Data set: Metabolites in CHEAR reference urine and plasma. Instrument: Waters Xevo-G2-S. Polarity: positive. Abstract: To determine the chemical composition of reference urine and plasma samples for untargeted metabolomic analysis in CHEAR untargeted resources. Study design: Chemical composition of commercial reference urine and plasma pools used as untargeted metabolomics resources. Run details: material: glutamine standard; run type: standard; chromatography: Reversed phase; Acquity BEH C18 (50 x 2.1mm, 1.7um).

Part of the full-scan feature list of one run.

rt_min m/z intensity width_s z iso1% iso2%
7.90 280.096 2.1e3 7 - - -
7.90 354.338 1.8e3 7 - - -
7.92 540.449 1.1e4 4 - - -
7.92 633.451 1.0e4 6 1 18 -
7.92 545.394 7.6e3 6 1 40 -
7.92 589.446 5.3e3 4 - - -
7.92 274.045 3.4e3 10 - - -
7.92 174.091 2.0e3 39 - - -
7.92 558.272 1.8e3 15 - - -
7.92 452.350 1.6e3 6 - - -
7.93 353.265 1.5e5 3 1 21 -
7.93 519.079 5.0e4 3 1 25 -
7.93 358.367 2.8e4 5 1 25 -
7.93 313.272 2.0e4 5 - - -
7.93 253.072 3.5e3 17 - - -
7.93 350.757 3.1e3 5 - - -
7.93 301.076 2.3e3 8 - - -
7.93 524.445 2.2e3 5 - - -
7.93 691.529 1.9e3 6 - - -
7.93 236.125 1.7e3 7 - - -
7.95 457.348 1.6e4 6 - - -
7.95 496.419 9.2e3 5 1 16 -
7.95 235.132 5.0e3 9 - - -
7.95 545.374 4.1e3 6 - - -
7.95 296.034 3.1e3 6 - - -
7.95 539.057 2.0e3 6 - - -
7.95 194.125 1.6e3 8 - - -
7.95 378.297 1.6e3 9 - - -
7.97 451.338 1.5e4 5 - - -
7.97 406.321 3.1e3 6 - - -
7.97 450.321 2.6e3 4 - - -
7.98 172.112 1.8e4 55 1 12 -
7.98 144.983 8.6e3 39 - - -
7.98 369.294 6.3e3 5 - - -
7.98 532.272 4.4e3 4 - - -
7.98 338.335 2.5e3 6 - - -
7.98 184.990 1.9e3 5 - - -
7.98 368.426 1.7e3 8 - - -
7.98 531.239 1.6e3 7 - - -
8.00 537.037 6.1e3 6 1 34 -
8.00 537.062 5.2e3 6 - - -
8.09 558.280 3.4e3 25 1 12 -
8.12 1111.544 5.6e3 12 1 64 18
8.21 578.255 3.5e3 7 1 31 8
8.25 1112.549 2.6e3 13 - - -
8.25 557.309 2.5e3 8 - - -
8.40 272.033 8.0e3 18 - - -
8.40 558.274 3.3e3 11 - - -
8.40 1111.597 1.9e3 9 - - -
8.40 579.259 1.7e3 15 - - -
8.42 272.029 6.2e3 7 - - -
8.48 1112.533 3.3e3 10 - - -
8.51 1111.583 3.6e3 19 - - -
8.51 1112.505 1.8e3 18 1 57 -
8.53 558.265 2.1e3 5 - - -
8.53 558.304 2.1e3 7 - - -
8.58 272.032 8.1e3 68 - - -
8.58 1112.557 6.8e3 19 - - -
8.58 579.273 1.6e3 13 1 20 -
8.63 1111.548 1.1e4 18 - - -
8.63 558.285 5.0e3 7 1 18 3
8.63 271.037 3.1e3 11 - - -
8.63 558.256 2.0e3 7 - - -
8.70 1111.485 2.3e3 25 - - -
8.77 558.302 1.6e3 7 - - -
8.81 1112.582 4.1e3 26 1 18 -
8.88 1111.533 4.8e3 16 1 81 -
8.88 1111.580 2.9e3 8 - - -
8.90 558.272 3.2e3 7 - - -
8.93 1113.563 2.1e3 7 - - -
8.96 558.300 1.9e3 7 - - -
9.02 1112.602 1.6e3 10 - - -
9.04 578.286 1.9e3 21 - - -
9.12 1111.542 8.6e3 24 - - -
9.12 579.265 1.9e3 19 - - -
9.14 1111.596 2.0e3 19 - - -
9.14 1113.541 1.9e3 34 - - -
9.16 1111.478 1.8e3 6 - - -
9.23 557.299 7.3e3 15 - - -
9.23 579.260 2.2e3 16 1 20 -
9.25 1112.557 6.1e3 12 - - -
9.25 578.231 2.2e3 12 - - -
9.25 271.037 2.1e3 35 - - -
9.28 558.294 2.9e3 15 - - -
9.35 578.283 2.0e3 17 1 35 14
9.37 578.256 6.7e3 42 - - -
9.40 1112.508 1.8e3 10 - - -
9.40 1111.603 1.6e3 7 1 55 30
9.51 255.011 1.6e3 6 - - -
9.58 1111.536 5.7e3 7 - - -
9.58 1111.580 3.8e3 8 - - -
9.61 558.279 4.6e3 7 1 17 -
9.65 1112.552 5.9e3 19 1 29 -
9.65 579.262 2.1e3 19 - - -
9.72 1112.521 4.7e3 11 - - -
9.72 1112.577 3.6e3 8 - - -
9.72 1111.507 3.1e3 7 - - -
9.72 578.227 1.6e3 6 - - -
